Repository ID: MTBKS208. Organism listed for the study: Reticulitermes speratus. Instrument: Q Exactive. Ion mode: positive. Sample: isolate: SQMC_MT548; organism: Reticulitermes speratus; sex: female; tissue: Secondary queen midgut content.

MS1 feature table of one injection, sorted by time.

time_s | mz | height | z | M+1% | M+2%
1257 | 254.2115 | 2.2e4 | - | - | -
1259 | 304.2300 | 4.9e4 | - | - | -
1260 | 345.9398 | 2.7e4 | - | - | -
1260 | 287.0891 | 2.4e4 | - | - | -
1264 | 334.3102 | 1.1e5 | 1 | 22 | -
1266 | 304.3021 | 2.4e4 | - | - | -
1267 | 656.5306 | 4.0e4 | - | - | -
1267 | 345.0181 | 3.9e4 | - | - | -
1269 | 401.7636 | 2.7e4 | - | - | -
1269 | 761.2216 | 2.5e4 | - | - | -
1269 | 304.1866 | 2.2e4 | - | - | -
1273 | 295.0036 | 8.9e4 | - | - | -
1273 | 342.9625 | 2.9e4 | - | - | -
1274 | 251.1277 | 2.2e4 | - | - | -
1275 | 336.9092 | 3.1e4 | - | - | -
1275 | 828.5165 | 2.8e4 | - | - | -
1275 | 441.8883 | 2.4e4 | - | - | -
1277 | 452.3218 | 2.8e4 | - | - | -
1277 | 465.1448 | 2.8e4 | - | - | -
1278 | 425.9143 | 2.9e4 | - | - | -
1280 | 612.5044 | 3.0e4 | - | - | -
1280 | 317.9853 | 2.8e4 | - | - | -
1282 | 636.4241 | 4.9e4 | - | - | -
1282 | 676.2984 | 3.5e4 | - | - | -
1282 | 300.0241 | 2.3e4 | - | - | -
1284 | 334.3103 | 9.2e4 | - | - | -
1284 | 395.2202 | 2.9e4 | - | - | -
1284 | 364.9864 | 2.9e4 | - | - | -
1284 | 518.4058 | 2.5e4 | - | - | -
1285 | 490.3324 | 9.7e4 | 1 | 28 | -
1285 | 447.3264 | 9.3e4 | - | - | -
1285 | 513.8425 | 7.6e4 | - | - | -
1285 | 378.9779 | 6.6e4 | - | - | -
1285 | 380.0167 | 6.1e4 | - | - | -
1285 | 555.8544 | 6.1e4 | - | - | -
1285 | 350.9824 | 6.0e4 | - | - | -
1285 | 393.0658 | 5.7e4 | - | - | -
1285 | 377.0185 | 4.6e4 | - | - | -
1285 | 452.2696 | 3.4e4 | - | - | -
1285 | 359.9470 | 3.3e4 | - | - | -
1285 | 317.9358 | 3.1e4 | - | - | -
1285 | 589.2484 | 2.9e4 | - | - | -
1287 | 243.0428 | 2.6e4 | - | - | -
1287 | 281.2474 | 2.2e4 | - | - | -
1289 | 346.9748 | 2.6e4 | - | - | -
1289 | 330.0084 | 2.5e4 | - | - | -
1291 | 458.3842 | 2.9e4 | - | - | -
1291 | 372.8829 | 2.7e4 | - | - | -
1294 | 304.2664 | 5.5e4 | - | - | -
1294 | 533.8425 | 4.7e4 | - | - | -
1294 | 311.0131 | 2.9e4 | - | - | -
1294 | 323.9316 | 2.7e4 | - | - | -
1294 | 335.0327 | 2.4e4 | - | - | -
1295 | 488.4309 | 2.5e4 | - | - | -
1297 | 270.2792 | 2.6e4 | - | - | -
1297 | 415.3418 | 2.3e4 | - | - | -
1299 | 335.9713 | 2.2e4 | - | - | -
1300 | 653.4156 | 2.4e4 | - | - | -
1302 | 341.9045 | 2.8e4 | - | - | -
1302 | 339.9978 | 2.3e4 | - | - | -
1303 | 262.1652 | 2.6e4 | - | - | -
1305 | 334.3103 | 5.4e4 | - | - | -
1305 | 318.2275 | 2.3e4 | - | - | -
1306 | 446.2912 | 4.4e4 | - | - | -
1306 | 241.2036 | 3.5e4 | - | - | -
1308 | 327.9041 | 2.5e4 | - | - | -
1308 | 235.1904 | 2.3e4 | - | - | -
1309 | 294.8670 | 2.3e4 | - | - | -
1311 | 350.8924 | 3.3e4 | - | - | -
1311 | 310.9774 | 2.9e4 | - | - | -
1311 | 304.3066 | 2.2e4 | - | - | -
1313 | 524.4526 | 3.0e4 | - | - | -
1313 | 253.9875 | 2.4e4 | - | - | -
1314 | 458.3995 | 3.2e4 | - | - | -
1314 | 345.9398 | 2.4e4 | - | - | -
1316 | 304.2662 | 6.4e4 | - | - | -
1321 | 311.9456 | 2.6e4 | - | - | -
1321 | 300.0241 | 2.6e4 | - | - | -
1321 | 338.9071 | 2.3e4 | - | - | -
1321 | 306.8943 | 2.2e4 | - | - | -
1322 | 761.2201 | 2.6e4 | - | - | -
1326 | 327.3367 | 5.6e4 | - | - | -
1326 | 293.2840 | 2.9e4 | - | - | -
1326 | 305.2155 | 2.8e4 | - | - | -
1326 | 687.2014 | 2.7e4 | - | - | -
1326 | 486.3792 | 2.7e4 | - | - | -
1326 | 565.3627 | 2.7e4 | - | - | -
1326 | 348.9217 | 2.4e4 | - | - | -
1327 | 335.2219 | 3.2e4 | - | - | -
1327 | 317.9358 | 2.3e4 | - | - | -
1327 | 226.1591 | 2.3e4 | - | - | -
1327 | 481.2715 | 2.2e4 | - | - | -
1329 | 473.3419 | 1.2e5 | 1 | 32 | -
1329 | 378.2092 | 5.7e4 | - | - | -
1329 | 676.2981 | 3.5e4 | - | - | -
1330 | 437.2590 | 9.5e4 | - | - | -
1330 | 396.2322 | 6.2e4 | - | - | -
1330 | 380.2092 | 5.9e4 | - | - | -
1330 | 584.4314 | 4.2e4 | 1 | 47 | -
1330 | 415.3423 | 2.4e4 | - | - | -
1334 | 295.1492 | 2.4e4 | - | - | -
1336 | 828.5166 | 2.6e4 | - | - | -
1338 | 357.2999 | 4.5e4 | - | - | -
1338 | 385.2198 | 2.7e4 | - | - | -
1338 | 436.7751 | 2.7e4 | - | - | -
1338 | 241.2162 | 2.4e4 | - | - | -
1338 | 311.1103 | 2.3e4 | - | - | -
1339 | 266.9380 | 4.1e4 | - | - | -
1339 | 784.4906 | 3.2e4 | - | - | -
1339 | 512.3310 | 3.0e4 | - | - | -
1339 | 274.0178 | 2.4e4 | - | - | -
1341 | 902.8973 | 1.1e5 | - | - | -
1341 | 969.3217 | 6.6e4 | - | - | -
1341 | 318.9076 | 4.5e4 | - | - | -
1341 | 458.7874 | 2.6e4 | - | - | -
1341 | 433.2142 | 2.6e4 | - | - | -
1341 | 314.9434 | 2.3e4 | - | - | -
1343 | 392.9938 | 4.0e4 | - | - | -
1343 | 465.1447 | 3.6e4 | - | - | -
1343 | 653.4155 | 3.6e4 | - | - | -
1343 | 346.9844 | 3.4e4 | - | - | -
1343 | 239.1431 | 3.0e4 | - | - | -
1343 | 394.3527 | 2.5e4 | - | - | -
1343 | 241.2037 | 2.5e4 | - | - | -
1343 | 251.0468 | 2.3e4 | - | - | -
1343 | 378.9781 | 2.3e4 | - | - | -
1345 | 740.4641 | 4.8e4 | - | - | -
1345 | 681.2530 | 2.9e4 | - | - | -
1346 | 338.9072 | 2.4e4 | - | - | -
1348 | 377.0186 | 2.8e4 | - | - | -
1350 | 296.9708 | 2.6e4 | - | - | -
1352 | 227.0162 | 2.8e4 | - | - | -
1355 | 593.4424 | 3.8e4 | - | - | -
1355 | 380.9481 | 2.6e4 | - | - | -
1355 | 330.0085 | 2.4e4 | - | - | -
1356 | 282.9048 | 2.6e4 | - | - | -
1358 | 342.9625 | 3.1e4 | - | - | -
1358 | 343.3027 | 3.0e4 | - | - | -
1358 | 401.3413 | 2.7e4 | - | - | -
1358 | 372.8830 | 2.6e4 | - | - | -
1359 | 593.9443 | 3.3e4 | - | - | -
1359 | 687.2016 | 2.8e4 | - | - | -
1361 | 323.9572 | 2.6e4 | - | - | -
1361 | 260.1536 | 2.3e4 | - | - | -
1363 | 446.1209 | 2.3e4 | - | - | -
1365 | 571.4293 | 3.6e4 | - | - | -
1365 | 794.3244 | 3.5e4 | - | - | -
1365 | 333.9744 | 2.7e4 | - | - | -
1365 | 279.0322 | 2.6e4 | - | - | -
1366 | 322.8683 | 2.8e4 | - | - | -
1368 | 310.3103 | 3.2e4 | - | - | -
1368 | 401.7638 | 2.7e4 | - | - | -
1369 | 368.4250 | 7.9e4 | - | - | -
1369 | 454.2929 | 5.0e4 | - | - | -
1369 | 420.3190 | 4.1e4 | - | - | -
1369 | 306.8942 | 3.0e4 | - | - | -
1369 | 243.0428 | 2.4e4 | - | - | -
1369 | 365.8664 | 2.3e4 | - | - | -
1371 | 304.2715 | 2.6e4 | - | - | -
1371 | 345.9396 | 2.3e4 | - | - | -
1373 | 321.2059 | 2.8e4 | - | - | -
1373 | 528.4258 | 2.7e4 | - | - | -
1373 | 422.3263 | 2.7e4 | - | - | -
1374 | 526.4317 | 3.0e4 | - | - | -
1374 | 310.9775 | 2.5e4 | - | - | -
1374 | 452.3218 | 2.4e4 | - | - | -
1376 | 264.9760 | 3.4e4 | - | - | -
1376 | 326.2953 | 3.0e4 | - | - | -
1376 | 658.5106 | 2.6e4 | - | - | -
1376 | 292.0283 | 2.2e4 | - | - | -
1378 | 549.4161 | 3.6e4 | 2 | 80 | -
1381 | 355.2844 | 2.4e4 | - | - | -
1382 | 551.4893 | 2.5e4 | - | - | -
1382 | 279.0415 | 2.5e4 | - | - | -
1384 | 441.2974 | 3.1e4 | - | - | -
1387 | 465.1445 | 2.7e4 | - | - | -
1387 | 251.0469 | 2.4e4 | - | - | -
1389 | 319.2994 | 1.3e5 | 1 | 17 | -
1389 | 374.2818 | 8.9e4 | - | - | -
1389 | 353.3526 | 8.5e4 | - | - | -
1389 | 343.1733 | 4.6e4 | - | - | -
1389 | 614.4839 | 3.0e4 | - | - | -
1389 | 527.9049 | 2.9e4 | - | - | -
1389 | 326.9844 | 2.3e4 | - | - | -
1391 | 365.8667 | 2.3e4 | - | - | -
1392 | 409.2715 | 3.2e4 | - | - | -
1392 | 425.9139 | 2.6e4 | - | - | -
1392 | 254.2114 | 2.2e4 | - | - | -
1394 | 372.8830 | 3.2e4 | - | - | -
1394 | 319.8715 | 2.5e4 | - | - | -
1394 | 321.2059 | 2.5e4 | - | - | -
1395 | 304.2336 | 4.2e4 | - | - | -
1395 | 349.9972 | 3.6e4 | - | - | -
1395 | 832.2409 | 3.4e4 | - | - | -
1395 | 251.2005 | 3.1e4 | - | - | -
1395 | 291.9906 | 2.5e4 | - | - | -
1397 | 321.2467 | 3.7e4 | - | - | -
1402 | 246.1700 | 3.0e4 | - | - | -
1403 | 452.3219 | 2.3e4 | - | - | -
1405 | 761.2205 | 2.9e4 | - | - | -
1405 | 304.3004 | 2.4e4 | - | - | -
1405 | 304.1912 | 2.4e4 | - | - | -
1407 | 483.3770 | 4.2e4 | - | - | -
1407 | 513.8426 | 4.0e4 | - | - | -
1407 | 345.9395 | 2.3e4 | - | - | -
1410 | 242.9254 | 4.0e4 | - | - | -
1410 | 304.2716 | 2.8e4 | - | - | -
1410 | 304.3099 | 2.5e4 | - | - | -
1410 | 480.2343 | 2.4e4 | - | - | -
1412 | 386.3993 | 2.6e4 | - | - | -
1413 | 476.3067 | 3.3e4 | - | - | -
1413 | 676.2979 | 2.7e4 | - | - | -
1413 | 629.4784 | 2.6e4 | - | - | -
1413 | 784.4911 | 2.5e4 | - | - | -
1413 | 227.2004 | 2.3e4 | - | - | -
1417 | 465.1444 | 2.6e4 | - | - | -
1417 | 320.2067 | 2.3e4 | - | - | -
1418 | 385.2198 | 3.0e4 | - | - | -
1418 | 373.9010 | 2.6e4 | - | - | -
1418 | 338.0089 | 2.5e4 | - | - | -
1420 | 304.2664 | 6.4e4 | - | - | -
1420 | 461.3635 | 3.7e4 | 2 | 45 | -
1420 | 565.3626 | 3.0e4 | - | - | -
1420 | 245.9450 | 2.2e4 | - | - | -
1421 | 828.5162 | 2.8e4 | - | - | -
1421 | 346.9749 | 2.4e4 | - | - | -
1421 | 343.3025 | 2.3e4 | - | - | -
1423 | 761.2195 | 2.4e4 | - | - | -
1426 | 380.9483 | 2.3e4 | - | - | -
1431 | 304.2660 | 5.9e4 | - | - | -
1431 | 688.4998 | 5.2e4 | - | - | -
1431 | 438.3792 | 2.7e4 | - | - | -
1432 | 860.6664 | 3.9e4 | 1 | 45 | -
1434 | 441.8885 | 2.4e4 | - | - | -
1434 | 311.1103 | 2.2e4 | - | - | -
1435 | 304.2299 | 6.8e4 | - | - | -
1435 | 415.3419 | 2.5e4 | - | - | -
1435 | 513.8423 | 2.3e4 | - | - | -
1437 | 304.1878 | 2.4e4 | - | - | -
1439 | 251.1278 | 2.7e4 | - | - | -
1439 | 365.8661 | 2.3e4 | - | - | -
1440 | 348.9217 | 2.3e4 | - | - | -
1442 | 304.2336 | 3.5e4 | - | - | -
1442 | 235.1904 | 2.8e4 | - | - | -
1442 | 401.7638 | 2.4e4 | - | - | -
1444 | 324.3260 | 7.3e4 | 1 | 27 | -
1444 | 816.6408 | 5.6e4 | 1 | 52 | -
1446 | 565.3886 | 2.5e4 | - | - | -
1447 | 304.2665 | 6.1e4 | - | - | -
1447 | 432.2805 | 2.6e4 | - | - | -
1447 | 660.2740 | 2.4e4 | - | - | -
1449 | 425.3781 | 2.6e4 | - | - | -
1449 | 335.2217 | 2.6e4 | - | - | -
1449 | 394.3527 | 2.4e4 | - | - | -
1450 | 304.3053 | 2.7e4 | - | - | -
1452 | 582.4157 | 6.9e4 | 1 | 55 | -
1455 | 300.0243 | 2.9e4 | - | - | -
1455 | 917.5723 | 2.5e4 | - | - | -
1456 | 276.1210 | 2.3e4 | - | - | -
1458 | 772.6147 | 7.8e4 | - | - | -
1459 | 314.9435 | 2.6e4 | - | - | -
1463 | 773.6185 | 2.5e4 | - | - | -
1463 | 311.0131 | 2.4e4 | - | - | -
1464 | 513.8426 | 2.6e4 | - | - | -
1464 | 794.3251 | 2.5e4 | - | - | -
1466 | 326.2953 | 2.5e4 | - | - | -
1468 | 405.2999 | 8.9e4 | 1 | 34 | -
1468 | 330.0084 | 2.6e4 | - | - | -
1468 | 401.7637 | 2.4e4 | - | - | -
1468 | 345.9397 | 2.3e4 | - | - | -
1468 | 321.2060 | 2.2e4 | - | - | -
1469 | 950.6357 | 3.6e4 | - | - | -
1469 | 273.1849 | 2.8e4 | - | - | -
1469 | 310.9773 | 2.7e4 | - | - | -
1469 | 427.2818 | 2.3e4 | - | - | -
1469 | 239.1642 | 2.2e4 | - | - | -
1469 | 375.0060 | 2.2e4 | - | - | -
1471 | 443.2559 | 2.9e4 | - | - | -
1472 | 728.5889 | 7.0e4 | 1 | 50 | -
1472 | 297.0825 | 2.9e4 | - | - | -
1474 | 223.0637 | 2.5e4 | - | - | -
1474 | 395.2767 | 2.4e4 | - | - | -
1474 | 565.3627 | 2.3e4 | - | - | -
1475 | 531.4499 | 2.8e4 | - | - | -
1481 | 613.1828 | 4.2e4 | - | - | -
1481 | 450.3944 | 4.1e4 | - | - | -
1481 | 304.3021 | 3.0e4 | - | - | -
1481 | 687.2021 | 2.3e4 | - | - | -
1482 | 519.4889 | 6.0e4 | - | - | -
1482 | 323.9571 | 2.8e4 | - | - | -
1482 | 311.1104 | 2.4e4 | - | - | -
1484 | 356.9093 | 2.3e4 | - | - | -
1486 | 385.3679 | 2.7e4 | - | - | -
1486 | 379.0976 | 2.5e4 | - | - | -
1487 | 685.5656 | 4.8e4 | - | - | -
1487 | 305.2423 | 2.4e4 | - | - | -
1489 | 684.5625 | 6.1e4 | - | - | -
1489 | 438.3790 | 3.0e4 | - | - | -
1490 | 492.4414 | 2.9e4 | - | - | -
1490 | 278.8928 | 2.4e4 | - | - | -
1492 | 283.2254 | 2.6e4 | - | - | -
1492 | 565.3628 | 2.5e4 | - | - | -
1493 | 304.2662 | 6.4e4 | - | - | -
1493 | 372.1022 | 2.4e4 | - | - | -
1493 | 309.9482 | 2.3e4 | - | - | -
1497 | 318.2276 | 2.4e4 | - | - | -
1497 | 465.1448 | 2.2e4 | - | - | -
1498 | 474.1355 | 4.3e4 | - | - | -
1498 | 267.0088 | 2.9e4 | - | - | -
1498 | 339.9041 | 2.6e4 | - | - | -
1498 | 264.9608 | 2.5e4 | - | - | -
1498 | 270.2792 | 2.3e4 | - | - | -
1498 | 227.2005 | 2.3e4 | - | - | -
1498 | 312.3259 | 2.3e4 | - | - | -
1500 | 367.3572 | 2.8e4 | - | - | -
1500 | 335.2219 | 2.7e4 | - | - | -
1501 | 383.3520 | 5.9e4 | - | - | -
1501 | 400.3785 | 4.9e4 | - | - | -
1501 | 336.3261 | 3.0e4 | - | - | -
1501 | 345.9397 | 2.6e4 | - | - | -
1501 | 304.2977 | 2.4e4 | - | - | -
1501 | 387.9522 | 2.4e4 | - | - | -
1503 | 477.2235 | 4.0e4 | - | - | -
1503 | 366.8658 | 3.9e4 | - | - | -
1503 | 345.0180 | 3.7e4 | - | - | -
1503 | 658.5100 | 2.5e4 | - | - | -
1505 | 659.2678 | 1.1e5 | 1 | 45 | -
1505 | 621.3104 | 9.0e4 | 1 | 29 | -
1505 | 640.5362 | 5.9e4 | 1 | 53 | -
1505 | 643.2926 | 3.9e4 | - | - | -
1505 | 681.3689 | 3.1e4 | - | - | -
1505 | 666.3687 | 2.8e4 | - | - | -
1508 | 338.9072 | 3.0e4 | - | - | -
1508 | 305.2423 | 2.6e4 | - | - | -
1508 | 828.5168 | 2.5e4 | - | - | -
1511 | 555.3539 | 3.0e4 | - | - | -
1511 | 676.2982 | 2.8e4 | - | - | -
1513 | 260.1535 | 3.0e4 | - | - | -
1513 | 322.8682 | 2.8e4 | - | - | -
1514 | 429.3727 | 6.3e4 | - | - | -
1514 | 295.1493 | 2.7e4 | - | - | -
1516 | 388.8570 | 2.2e4 | - | - | -
1518 | 377.0185 | 3.1e4 | - | - | -
1519 | 596.5097 | 7.6e4 | - | - | -
1519 | 342.9625 | 3.1e4 | - | - | -
1519 | 380.9487 | 2.9e4 | - | - | -
1519 | 425.9144 | 2.7e4 | - | - | -
1519 | 761.2218 | 2.6e4 | - | - | -
1519 | 328.0114 | 2.5e4 | - | - | -
1519 | 873.5465 | 2.5e4 | - | - | -
1519 | 252.8822 | 2.4e4 | - | - | -
1519 | 394.3527 | 2.3e4 | - | - | -
1523 | 302.9716 | 2.3e4 | - | - | -
1524 | 282.9048 | 2.6e4 | - | - | -
1524 | 401.7637 | 2.4e4 | - | - | -
1527 | 350.3415 | 6.1e4 | - | - | -
1527 | 395.2766 | 2.7e4 | - | - | -
1529 | 364.9864 | 4.1e4 | - | - | -
1529 | 513.8426 | 2.5e4 | - | - | -
1529 | 676.2983 | 2.2e4 | - | - | -
1531 | 265.1320 | 4.0e4 | - | - | -
1531 | 414.1731 | 4.0e4 | - | - | -
1531 | 338.0088 | 3.1e4 | - | - | -
1531 | 388.8565 | 2.4e4 | - | - | -
1533 | 471.1054 | 7.1e4 | - | - | -
1533 | 386.2537 | 2.6e4 | - | - | -
1533 | 314.9435 | 2.5e4 | - | - | -
1533 | 411.2509 | 2.4e4 | - | - | -
1535 | 472.1129 | 8.7e4 | - | - | -
1535 | 541.2692 | 5.9e4 | - | - | -
1535 | 473.1029 | 4.4e4 | - | - | -
1535 | 298.0726 | 3.3e4 | - | - | -
1535 | 222.1700 | 3.0e4 | - | - | -
1535 | 315.1413 | 2.5e4 | - | - | -
1536 | 464.3735 | 1.1e5 | - | - | -
1536 | 421.3217 | 1.0e5 | - | - | -
1536 | 355.1055 | 4.9e4 | - | - | -
1536 | 474.1107 | 4.8e4 | - | - | -
1536 | 309.0555 | 2.6e4 | - | - | -
1536 | 300.0242 | 2.4e4 | - | - | -
1538 | 442.3010 | 1.3e5 | 1 | 25 | -
1538 | 552.4839 | 7.6e4 | - | - | -
1538 | 307.2560 | 2.6e4 | - | - | -
1538 | 433.2144 | 2.5e4 | - | - | -
1538 | 313.1433 | 2.3e4 | - | - | -
1538 | 319.8717 | 2.2e4 | - | - | -
1540 | 478.4258 | 9.8e4 | - | - | -
1540 | 516.4262 | 6.6e4 | 1 | 44 | -
1540 | 459.2693 | 5.0e4 | - | - | -
1540 | 285.9690 | 3.8e4 | - | - | -
1540 | 681.2533 | 3.3e4 | - | - | -
1540 | 460.4152 | 2.7e4 | - | - | -
1542 | 475.3574 | 1.3e5 | 1 | 27 | -
1542 | 423.2519 | 4.3e4 | - | - | -
1542 | 526.4316 | 3.4e4 | - | - | -
1542 | 330.9767 | 2.9e4 | - | - | -
1542 | 305.2424 | 2.7e4 | - | - | -
1542 | 364.9865 | 2.6e4 | - | - | -
1542 | 372.8828 | 2.2e4 | - | - | -
1544 | 702.5369 | 3.0e4 | - | - | -
